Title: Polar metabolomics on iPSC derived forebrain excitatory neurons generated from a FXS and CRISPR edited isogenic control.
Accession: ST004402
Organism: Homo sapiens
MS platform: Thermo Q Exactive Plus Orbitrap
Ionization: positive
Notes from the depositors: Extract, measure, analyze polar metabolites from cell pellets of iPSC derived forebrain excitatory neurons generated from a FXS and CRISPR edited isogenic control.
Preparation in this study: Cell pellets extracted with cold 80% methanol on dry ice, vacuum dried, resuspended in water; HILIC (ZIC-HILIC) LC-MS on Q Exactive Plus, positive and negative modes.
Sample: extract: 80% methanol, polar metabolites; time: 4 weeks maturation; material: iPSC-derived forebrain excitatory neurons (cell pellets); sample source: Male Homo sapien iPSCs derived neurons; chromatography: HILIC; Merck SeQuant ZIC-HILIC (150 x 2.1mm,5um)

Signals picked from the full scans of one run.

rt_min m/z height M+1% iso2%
4.13 159.100 4.0e4 - -
4.13 226.107 3.8e4 - -
4.13 211.144 3.7e4 - -
4.13 227.139 2.8e4 - -
4.15 232.142 1.4e5 - -
4.15 175.098 1.2e5 - -
4.15 232.164 1.1e5 - -
4.15 233.152 1.0e5 - -
4.15 104.104 8.1e4 - -
4.15 166.975 6.6e4 - -
4.15 89.060 3.5e4 - -
4.15 187.108 3.5e4 - -
4.15 237.164 3.4e4 - -
4.18 191.093 6.9e4 - -
4.18 218.103 5.9e4 - -
4.18 201.160 4.0e4 - -
4.20 231.084 5.4e4 - -
4.20 75.056 4.8e4 - -
4.20 191.085 4.6e4 - -
4.20 199.108 3.8e4 - -
4.20 105.070 3.1e4 - -
4.20 194.122 2.6e4 - -
4.23 111.092 4.0e5 - -
4.23 99.056 2.6e5 - -
4.23 162.112 2.1e5 - -
4.23 232.145 1.2e5 - -
4.23 151.061 5.7e4 - -
4.23 234.918 5.6e4 - -
4.23 234.149 4.0e4 - -
4.23 169.142 3.8e4 - -
4.25 256.093 7.9e4 - -
4.25 296.051 4.4e4 - -
4.25 149.074 3.3e4 - -
4.27 118.083 8.4e4 - -
4.27 178.061 3.9e4 - -
4.30 268.104 4.4e5 - -
4.30 184.108 4.4e4 - -
4.30 102.055 3.9e4 - -
4.30 189.123 3.3e4 - -
4.32 186.112 4.1e5 11 -
